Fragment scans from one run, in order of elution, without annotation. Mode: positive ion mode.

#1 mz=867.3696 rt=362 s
437.1961 3
453.1657 100
454.1696 25
455.1673 14
456.1656 5
457.1684 2

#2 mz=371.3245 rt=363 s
114.0890 19
123.0795 21
125.0971 18
141.1012 21
143.1203 25
147.0881 27
149.0061 20
157.0574 21
163.1126 19
165.1193 23
170.1078 24
179.1468 19
191.1029 18
209.0842 20
216.9855 18
218.0892 19
250.0498 21
254.9741 20
268.2618 100
269.2617 29
316.8862 21
334.2155 20

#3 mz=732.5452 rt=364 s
107.9658 50
117.0910 100
124.9326 45
140.1456 31
173.1117 34
176.1257 37
213.1273 37
233.1762 41
240.0711 31
283.1261 47
291.2207 36
349.2452 45
392.9666 31
437.1834 32
484.7888 31
530.8807 33
551.4419 42
553.9593 39
576.8499 36
589.7563 36
635.3636 31
651.4276 32

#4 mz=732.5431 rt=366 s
115.0752 52
117.0925 100
124.0420 57
131.0682 44
173.1088 48
175.1308 94
205.1458 56
215.1658 44
233.1676 60
233.2035 67
247.1534 61
277.1794 54
294.8182 43
438.9232 43
441.2197 43
462.0713 63
511.3214 46
542.8795 44
581.4426 45
606.7647 45
641.0395 46
678.9085 48

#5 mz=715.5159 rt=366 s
117.0651 35
117.0884 100
175.1307 28
233.1731 31
234.1711 31
251.1022 42
267.1129 42
290.2125 36
295.1494 29
307.1520 32
337.1951 38
363.2185 28
389.3015 28
422.7665 31
437.1856 28
437.2086 38
438.2105 28
445.2465 30
459.3202 32
483.8903 32
527.7617 45
631.7958 28

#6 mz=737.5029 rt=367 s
118.0902 4
121.0653 4
277.1396 5
305.1387 4
337.2316 5
355.1726 5
379.1464 5
395.1786 4
437.1888 6
449.3126 6
508.3238 6
525.9296 6
537.7949 6
541.1834 6
551.9880 5
553.2841 4
567.7975 5
618.7465 5
627.7300 6
735.3808 4
735.4509 5
737.4992 100

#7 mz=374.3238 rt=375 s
110.0751 41
121.0940 54
123.0754 44
124.9994 45
163.0697 34
169.0791 43
184.0769 38
211.0982 41
222.0105 72
229.0433 44
251.1309 48
252.9067 43
255.2296 100
260.0497 54
269.1044 39
275.1621 37
283.2495 37
319.1619 38
335.0681 39
348.2008 43
357.2090 38
360.8785 36

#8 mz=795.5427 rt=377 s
133.0881 25
138.0471 36
262.9885 34
265.0907 33
296.9688 30
319.2332 34
325.1602 33
381.1302 37
435.2332 33
455.8087 26
460.2173 29
528.7187 27
567.8793 44
572.7751 41
576.8837 39
661.3204 39
663.7333 32
675.0673 27
675.7139 30
695.7271 28
727.4321 27
795.5418 100

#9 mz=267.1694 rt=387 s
98.9832 100
99.0540 7
99.1194 19
109.0292 18
111.0753 27
112.9858 21
116.9876 23
119.0850 15
121.0631 21
126.0160 15
131.0005 55
134.9403 28
139.0918 31
142.9990 15
155.9113 31
161.9734 16
192.0076 22
204.9948 22
207.0113 21
233.1549 26
249.1537 21
263.1687 20

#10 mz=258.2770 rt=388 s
91.8663 33
100.9870 21
112.9898 42
123.1218 33
126.0967 28
130.9981 100
132.9963 21
138.9724 34
145.0462 29
148.9700 21
149.0064 21
158.9232 21
163.9300 28
166.9714 22
167.0245 24
185.0424 19
195.9888 22
198.9057 26
201.9347 20
229.1128 19
234.9397 27
251.1027 22

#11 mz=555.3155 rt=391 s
98.9869 7
123.0380 7
171.1456 7
205.0921 8
222.8686 8
233.0888 31
251.1004 11
289.1533 100
290.1517 23
291.1522 7
293.1228 7
297.2228 7
298.9753 8
306.1904 7
307.1662 8
308.8499 9
309.1718 9
333.1730 7
357.1605 7
441.3127 7
454.8999 9
460.8325 9

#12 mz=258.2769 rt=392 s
97.9971 20
105.0694 21
114.9706 29
120.9537 19
129.0706 19
130.9975 55
149.0110 42
166.9772 23
171.1034 100
172.1095 27
174.9863 27
184.1102 24
185.1232 18
186.9992 21
199.9059 18
201.0698 22
205.9505 18
206.9600 26
234.9291 19
237.9476 22
242.1414 24
256.2028 95

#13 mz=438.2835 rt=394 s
121.0632 17
137.0689 20
139.0309 17
171.1011 20
188.0978 21
193.0793 17
222.9396 17
223.0495 17
250.1823 16
251.1286 18
263.1237 17
264.0932 16
309.1608 16
315.9307 21
325.9067 16
341.2276 21
344.1383 17
367.0181 18
367.6971 21
377.1535 18
428.8370 18
438.2816 100

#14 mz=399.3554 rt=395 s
114.0572 32
129.0528 28
137.1297 26
147.1199 32
155.1051 21
161.1339 23
164.9126 21
193.0105 29
204.9724 33
266.1255 26
267.0387 21
268.1359 21
272.9351 22
278.9614 22
279.1252 22
283.2614 23
296.2924 100
297.2976 30
307.1554 32
312.1009 23
312.2943 21
316.1966 31

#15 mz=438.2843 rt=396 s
99.9855 22
109.1066 25
137.0574 25
159.0513 23
174.9366 26
179.0727 22
181.1294 22
244.2650 25
255.0829 26
273.2409 28
305.9884 24
307.1872 24
346.9433 27
349.1667 24
392.1823 22
432.1248 23
435.2334 37
435.3090 30
435.3829 23
436.2388 36
436.3137 28
438.2874 100

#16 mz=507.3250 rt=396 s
98.9869 49
115.1097 54
122.0355 51
123.0909 56
157.0720 54
186.9479 52
211.0926 55
241.0870 55
242.2747 53
253.1380 58
263.1177 54
279.1152 61
334.9301 62
359.2097 52
380.4661 60
384.1866 54
395.0530 55
413.1444 53
460.0594 52
467.2594 55
504.2899 100
505.3380 79

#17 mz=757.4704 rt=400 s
117.0954 23
132.0659 25
133.0880 24
157.0268 19
167.0715 19
226.9575 22
278.2277 19
288.9189 23
336.2020 21
373.2443 19
376.3113 20
390.2960 20
428.1819 24
448.2800 19
464.2691 22
523.2633 21
606.5250 20
622.7638 19
632.7623 19
650.6859 24
659.4272 19
757.4652 100

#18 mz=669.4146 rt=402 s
120.1255 15
129.0684 13
133.0672 12
175.1469 13
247.9520 10
253.0963 11
260.2098 10
317.0387 10
327.9794 12
352.6714 13
362.0928 11
375.2616 14
376.2956 11
377.2537 13
393.2858 12
400.2395 11
441.8637 10
452.9991 10
455.2130 11
509.9990 10
559.6083 13
669.4185 100

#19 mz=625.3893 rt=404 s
123.0379 9
137.0573 9
164.9279 9
195.1286 9
203.1243 9
221.1083 12
224.1521 8
227.1316 11
243.0625 9
254.9270 9
301.1494 16
305.1427 10
307.1068 9
335.2613 12
345.2249 9
347.2470 9
353.2328 10
384.1785 10
395.3336 9
442.2787 9
549.3427 9
625.3867 100

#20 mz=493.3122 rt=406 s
109.0980 6
114.9410 5
142.0583 6
157.0196 6
162.1004 5
171.0557 6
181.0821 6
185.1074 6
198.0842 5
270.3069 5
302.0945 5
302.9322 5
321.2207 5
354.8922 6
357.9734 5
359.2134 5
361.9232 6
371.1559 7
385.8073 5
389.2945 5
403.8920 5
493.3098 100

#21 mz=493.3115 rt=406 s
102.0739 17
169.0869 17
173.0489 17
184.0851 19
191.0274 17
216.1541 17
220.9383 19
279.1251 19
279.1882 20
282.1425 18
300.1533 19
313.2129 19
315.9664 17
323.0603 18
341.1985 22
365.1487 21
370.8874 21
382.2266 18
482.2201 20
491.2789 33
491.3295 41
493.3110 100

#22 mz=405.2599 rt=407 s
98.9730 7
133.0606 10
135.1094 9
138.0611 9
151.0730 7
164.1008 8
165.0890 8
220.0930 9
246.8848 11
259.1423 7
260.1718 8
271.9297 8
283.2613 13
284.2614 12
285.2703 9
305.1184 8
319.2154 10
347.2917 10
349.2008 8
359.2472 9
387.2079 8
405.2603 100

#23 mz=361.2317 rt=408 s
133.1042 18
148.1161 23
190.0191 23
203.1073 18
207.1294 18
215.1575 19
233.1249 21
237.9880 32
249.1228 28
257.7345 19
259.1679 18
259.9600 36
266.0929 21
267.9598 20
275.0797 20
275.1953 18
285.1359 22
304.1562 22
305.1974 23
311.0152 18
318.1708 18
361.2333 100

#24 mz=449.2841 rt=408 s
111.0777 25
121.1028 28
136.0642 30
155.0976 26
162.0700 32
163.0698 39
167.0665 29
173.0984 31
182.9877 29
226.9758 31
263.0885 29
276.9546 27
281.1038 26
292.9149 26
297.0168 31
299.1611 36
318.9204 29
361.0073 26
361.2628 41
406.2513 27
447.2922 100
449.2792 66

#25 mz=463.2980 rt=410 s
123.1130 19
131.0798 19
133.0836 18
135.0493 20
192.1515 19
195.0287 27
202.1017 18
239.0732 19
252.1826 24
286.9133 19
289.0987 19
319.1516 27
325.1674 20
331.1996 20
342.0559 20
346.8654 22
351.2682 21
409.2215 21
419.4225 20
460.3284 19
461.2899 26
463.3030 100

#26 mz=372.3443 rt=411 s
108.0898 20
117.0630 22
122.0836 20
152.1003 24
167.0406 20
168.9780 22
193.0848 21
199.0879 23
233.0669 26
240.9444 20
258.2786 20
283.2589 100
284.2609 35
289.1658 20
290.9047 19
293.9236 33
299.2674 19
317.2090 20
318.8950 23
325.3319 20
326.3393 19
356.3441 20

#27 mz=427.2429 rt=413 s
62.0288 23
107.0845 24
123.1106 23
145.1012 28
154.9388 23
163.0722 23
164.0777 24
175.1418 25
177.1546 23
179.1444 45
192.1539 26
231.0084 23
260.8815 25
261.0905 29
309.2765 52
311.2932 56
324.3220 27
328.9211 22
346.9242 32
367.2224 100
373.2751 25
410.2604 24

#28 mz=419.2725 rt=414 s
113.0623 22
120.0057 18
146.9749 21
164.1389 18
172.9833 19
226.0739 19
235.0187 21
241.0774 25
242.2005 22
252.9572 21
280.9000 27
281.1836 19
297.2854 21
297.9434 23
310.1240 23
321.1526 18
335.2210 19
356.2465 18
361.2377 22
363.0595 19
417.2651 21
419.2726 100

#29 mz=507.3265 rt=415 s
107.0826 25
123.1196 24
137.0527 27
153.0150 23
191.1347 22
193.0961 22
201.1097 20
221.1425 21
233.0793 22
266.1708 25
324.8766 25
335.2140 21
345.1474 23
360.0209 20
374.2027 24
380.2524 20
419.2249 20
451.3112 25
461.3152 22
504.3608 48
505.3325 100
507.3310 87

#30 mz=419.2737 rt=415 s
66.0564 25
138.0401 24
155.0678 24
162.0725 26
175.0024 34
197.0406 23
233.0824 23
247.1382 28
298.2915 23
310.2084 29
319.2190 26
321.2067 26
335.0683 23
339.2785 24
341.2610 25
347.1909 24
347.2360 24
347.9670 23
368.1633 23
369.8608 23
417.2536 24
419.2730 100

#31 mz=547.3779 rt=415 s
115.0306 26
167.0305 31
184.0695 30
193.0822 30
210.1768 30
227.0867 34
251.1153 26
277.1798 40
321.1368 34
333.1656 27
334.2600 27
373.2792 34
376.8485 33
379.8489 33
418.1759 28
422.8777 33
442.2202 29
455.1501 29
482.1632 27
507.3156 34
544.3392 30
547.3851 100

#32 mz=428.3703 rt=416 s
97.0676 20
112.1184 15
121.0984 32
131.0780 17
189.9944 16
197.1328 14
205.1234 17
211.1619 19
227.2727 17
232.9213 15
246.0037 18
250.9261 15
256.0787 16
307.0719 18
309.2784 100
310.2715 14
310.2996 24
311.2926 49
312.2884 22
352.8440 17
368.2206 19
416.2448 18

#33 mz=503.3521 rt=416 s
95.0855 25
104.9982 26
121.0721 36
125.0952 24
133.0881 33
135.0863 25
213.1913 27
215.0611 26
235.1310 46
261.1069 23
263.1337 28
272.9941 22
284.2929 23
309.0107 23
341.0663 32
359.8699 25
371.1682 31
374.9423 30
378.0899 30
403.1762 25
483.2871 23
503.3568 100

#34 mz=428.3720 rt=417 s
125.0907 33
130.9999 29
133.0984 32
135.8183 28
146.1052 30
147.1174 33
157.0993 28
158.9633 30
215.1370 30
261.1776 32
297.2913 28
309.2741 100
310.2797 71
311.2923 35
316.0797 28
325.3216 40
329.1623 28
343.1187 29
357.0324 28
357.2167 35
368.2296 29
369.3940 31

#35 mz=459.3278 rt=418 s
163.0773 78
174.9759 72
225.0366 83
235.1317 75
237.1135 72
279.1614 73
284.1584 95
290.9592 75
334.8349 75
335.1773 72
337.1516 83
344.9105 77
345.3394 75
348.0039 87
349.1484 88
350.8575 98
355.1805 100
369.1986 73
371.2321 73
383.2114 97
392.0438 82
407.0336 83

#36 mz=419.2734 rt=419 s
135.0791 25
155.1097 22
167.1100 22
177.0910 25
179.0605 22
215.1805 27
219.1017 27
234.1255 25
261.8982 22
279.1579 25
285.9494 22
291.2001 25
293.1440 39
297.2941 27
299.2895 24
300.0598 24
329.2603 26
341.2657 44
379.1931 27
416.3000 22
417.1868 27
419.2719 100

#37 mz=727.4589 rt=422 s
103.0553 17
140.1382 15
177.0908 17
179.1015 16
193.0348 16
219.0809 20
247.2003 14
251.1242 16
307.1445 17
335.1222 17
366.2821 15
371.1549 14
382.2074 16
445.2547 14
447.2396 20
453.3421 18
528.7861 16
552.2311 15
589.8134 17
635.1619 19
725.3919 14
727.4498 100

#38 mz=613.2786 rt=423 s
125.1238 28
133.0878 30
187.1815 32
221.1065 41
225.1080 37
273.1283 28
277.2373 32
291.2236 29
301.1390 84
333.1685 40
335.1241 100
335.2461 37
336.1226 42
336.1797 29
365.2581 30
373.1669 29
374.2866 43
408.9822 29
456.4962 28
475.7852 29
611.2980 32
611.3625 32

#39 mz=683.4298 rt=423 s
113.0579 10
137.1083 12
144.0695 10
153.0516 13
169.0865 10
263.0847 11
290.1242 13
301.1346 16
337.1401 9
341.2750 10
361.1805 10
385.2435 9
392.3034 10
406.2952 16
410.3243 10
411.2239 9
481.2885 10
482.9929 10
536.3049 10
593.2067 10
681.4233 10
683.4278 100

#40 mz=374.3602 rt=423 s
48.0534 18
98.0660 17
109.0582 15
129.0773 19
137.0966 18
163.1100 15
206.9941 19
227.2040 17
235.1342 15
249.9615 15
265.0834 16
266.9109 16
280.1160 19
286.3092 15
287.1551 17
318.7666 23
326.3405 100
327.3391 29
328.3431 17
337.7724 15
356.3475 17
374.3594 38

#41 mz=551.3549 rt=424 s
147.1145 18
149.0230 21
153.0909 16
179.0987 17
221.1863 16
249.1221 18
253.1403 19
254.7738 18
270.3161 64
271.3172 49
277.2089 16
287.3238 16
301.1912 18
352.9140 20
382.1516 17
418.3130 22
431.2507 16
457.1978 38
461.1599 18
475.2012 36
476.2364 16
551.3524 100

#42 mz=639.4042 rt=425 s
129.0501 9
147.0831 9
177.1092 9
186.1290 10
193.1176 9
270.3089 16
271.3120 11
307.1476 9
329.2164 9
334.2334 9
357.1704 11
360.1973 10
365.2920 9
367.6696 11
390.2990 11
393.0800 9
443.2112 9
480.5503 10
557.1618 9
559.4003 11
567.1282 10
639.4056 100

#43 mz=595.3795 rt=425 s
102.0696 6
119.0877 5
155.1069 6
161.1307 5
181.0859 5
189.1361 5
217.1612 4
251.1234 5
270.3091 12
271.3194 7
293.1115 5
301.1403 11
317.2190 5
319.1708 6
330.9304 6
333.1463 6
353.2317 5
379.2427 5
448.2199 5
459.9254 5
564.3588 6
595.3813 100

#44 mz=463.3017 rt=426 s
111.0419 9
115.0326 9
153.0494 9
171.0558 9
207.1034 11
220.1047 9
225.0128 9
249.1760 10
295.8891 12
305.9531 9
327.3528 12
330.8841 9
337.1637 9
346.9094 11
371.1669 9
399.3405 9
430.8756 9
446.3227 9
460.3278 9
461.2250 9
461.2787 9
463.3006 100

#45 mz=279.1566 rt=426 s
107.0804 17
112.1057 14
112.9871 17
114.0315 27
118.0730 18
120.9625 18
126.0273 19
127.0033 15
130.9954 16
131.0797 17
137.9581 25
149.0215 100
149.0573 16
156.0880 24
161.0377 16
169.1282 21
183.0845 21
184.1093 15
184.9745 27
188.1197 18
261.1098 16
273.0399 18

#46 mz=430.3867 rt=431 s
142.9371 17
220.1784 17
221.1008 18
236.1611 23
249.1444 21
258.8792 22
310.8989 17
311.2918 100
312.2942 32
313.1666 17
313.2970 18
317.1877 17
324.3253 32
324.3598 19
325.3373 20
344.2231 17
349.2300 22
355.0677 20
383.3826 19
398.2591 19
414.2650 24
428.1900 28

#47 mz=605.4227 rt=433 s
133.0857 25
171.1324 22
179.0725 18
237.1227 24
250.1793 22
266.0245 25
278.2178 19
281.1603 21
282.2994 18
291.0950 20
293.1701 22
305.1286 19
344.1753 20
345.0325 21
349.1760 41
351.1783 19
362.3129 19
365.1522 18
383.1959 20
405.0244 19
589.3406 20
605.4252 100

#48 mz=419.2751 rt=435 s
109.0229 10
141.0138 11
163.0390 13
205.0658 11
252.1409 11
261.1513 11
263.1913 10
275.1551 12
284.8866 13
292.1245 14
293.1420 10
293.1766 12
299.0124 12
305.1630 11
310.8987 10
335.9097 10
359.0729 14
404.3311 13
417.1825 10
417.2587 14
417.2867 14
419.2729 100

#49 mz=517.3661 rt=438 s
117.0869 38
127.0731 25
164.9229 27
195.0065 23
196.0557 26
209.1049 26
244.2028 27
263.1371 24
265.0843 24
296.1634 26
335.2215 29
343.2348 30
384.8228 27
429.2853 24
449.2757 25
455.3160 40
457.1696 32
459.3206 29
513.1424 27
515.2998 36
515.8059 31
517.3663 100

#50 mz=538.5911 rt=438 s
181.0920 19
185.1399 23
211.0464 20
225.0698 21
253.1064 27
265.1394 25
279.1285 21
282.3142 33
286.3081 28
295.1060 23
298.8824 22
311.2576 22
323.1285 22
410.2811 32
411.8105 20
414.2536 23
423.1318 26
447.1057 22
498.6073 23
523.2960 21
535.3226 22
538.5907 100

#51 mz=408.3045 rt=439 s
107.0910 33
109.0649 31
119.0789 35
121.1008 33
124.0380 31
135.0009 42
177.0624 40
179.1342 40
184.0827 34
202.0085 31
204.0618 32
205.1208 40
219.1318 54
240.0068 32
241.0656 32
249.0415 36
251.1556 37
278.1691 100
279.1854 40
299.1236 38
348.2498 33
406.3241 33

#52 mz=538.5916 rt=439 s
135.1165 19
211.9062 26
249.1797 18
256.2607 19
281.1876 20
282.3112 22
297.1030 21
306.1582 19
321.9921 18
339.1141 18
352.3475 18
353.0053 20
364.1459 19
374.3149 20
390.6785 23
407.2394 19
430.8725 21
447.1862 19
451.2950 20
459.3771 18
536.5927 20
538.5916 100

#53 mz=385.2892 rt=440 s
111.0441 32
112.9947 34
115.0391 38
120.0864 28
121.0568 28
137.0946 27
164.9432 33
175.0260 31
189.0874 29
190.0932 28
195.0981 38
197.0434 33
209.1220 31
212.9995 31
244.9466 27
262.0564 32
269.0294 31
297.2637 31
327.0866 35
335.8739 34
345.9761 27
385.2914 100

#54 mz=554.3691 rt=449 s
133.0859 46
165.0968 41
171.0597 41
195.0955 41
225.9695 46
237.1108 40
255.2324 41
265.1491 41
278.9191 41
285.1361 43
293.1092 39
325.1352 44
379.0854 41
406.9058 65
465.2868 40
482.1549 39
482.7581 49
487.3345 43
519.2018 38
551.3624 42
551.3735 54
554.3730 100

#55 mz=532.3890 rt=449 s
108.0880 75
119.0875 82
166.1290 74
172.1078 74
176.1312 60
179.0594 64
205.1178 100
231.1600 74
233.1737 66
235.1229 77
277.1768 63
277.2198 63
279.1618 71
361.1664 62
395.2391 68
422.8453 60
426.3354 70
438.2699 62
442.9240 66
461.1916 60
488.1784 64
502.4815 62

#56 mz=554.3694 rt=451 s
117.0934 22
163.0953 22
164.9178 22
215.1430 24
235.1190 25
249.1450 20
301.1371 19
309.2314 20
312.1572 20
331.2141 19
365.2021 28
369.1189 19
419.3247 25
431.3432 25
461.8586 29
462.9585 20
503.3384 20
551.2551 23
551.3279 24
552.2805 22
552.8221 20
554.3765 100

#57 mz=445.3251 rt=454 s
111.1174 16
121.1049 13
193.1845 14
235.1256 14
241.1053 14
261.1453 14
270.8999 18
279.1848 14
283.0156 16
291.8970 23
295.1740 15
311.2931 23
319.1157 15
322.2200 13
323.9265 16
333.1617 16
371.1248 13
397.2829 14
401.3437 14
443.2949 36
443.3335 100
445.3214 31

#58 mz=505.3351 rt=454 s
151.1300 31
155.1346 33
210.1219 31
234.1196 35
242.9197 35
248.2093 33
262.1820 37
293.1327 31
293.1770 32
305.1009 31
319.7809 30
323.0029 33
325.3466 37
351.9807 34
358.2442 31
361.2302 31
380.7608 32
413.2653 37
486.2535 35
503.2607 31
503.3222 100
503.3707 31

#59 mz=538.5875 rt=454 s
112.0867 13
138.1102 18
211.0953 15
240.8889 13
251.0804 13
268.2985 15
272.9906 13
309.1224 14
322.1637 13
335.2393 15
353.2327 18
368.9693 13
401.9260 14
405.1846 13
407.7970 13
423.2302 13
426.3225 18
430.3883 14
451.2560 14
520.6125 15
535.3394 16
538.5906 100

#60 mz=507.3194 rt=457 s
137.0689 28
146.9122 23
151.1471 33
177.0990 27
220.9357 24
236.9021 22
277.1332 24
319.1902 27
333.0527 30
335.1919 31
350.1830 22
363.1733 22
393.2033 28
401.8621 23
402.9880 23
452.3177 23
453.1944 22
487.3557 23
489.3481 30
504.3060 23
505.3420 100
507.3236 85

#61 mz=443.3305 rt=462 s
121.1002 18
122.0636 19
123.0760 22
213.1092 22
217.0527 19
232.0465 21
240.9562 23
257.9732 19
272.9537 19
288.0528 23
291.9540 31
309.2861 23
315.0991 19
317.2012 22
343.1781 22
359.1290 27
369.8481 19
374.3207 24
389.2379 23
397.9048 20
427.3329 21
443.3291 100

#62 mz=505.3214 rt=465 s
123.0798 60
135.0052 65
139.1037 64
191.0658 69
201.0728 61
215.1807 76
221.1098 72
242.8576 88
243.1586 69
265.0097 77
295.1638 63
309.1645 59
317.2376 61
327.0001 60
330.1605 61
330.7249 60
363.2493 77
368.8546 76
403.2119 61
442.3287 67
503.3174 72
503.3759 100

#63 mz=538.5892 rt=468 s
74.8800 10
116.1000 11
127.1039 13
137.0336 11
183.1028 11
185.8466 11
195.1113 11
228.2030 12
229.1992 12
253.0388 10
255.1963 10
286.3020 10
303.2428 10
305.1973 15
309.1985 10
327.1754 12
420.8077 10
449.8942 13
489.2322 14
520.5772 24
536.2699 11
538.5895 100

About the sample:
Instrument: maXis
Study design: Samples are filtrations and scrapes of organisms colonizing an autonomous reef monitoring structure (ARMS) plate from an Indonesian coral reef.
Material: filtrate of organisms from ARMS plate
Setting: coral reef ARMS plate
Title: Indonesian Coral Reef ARMS
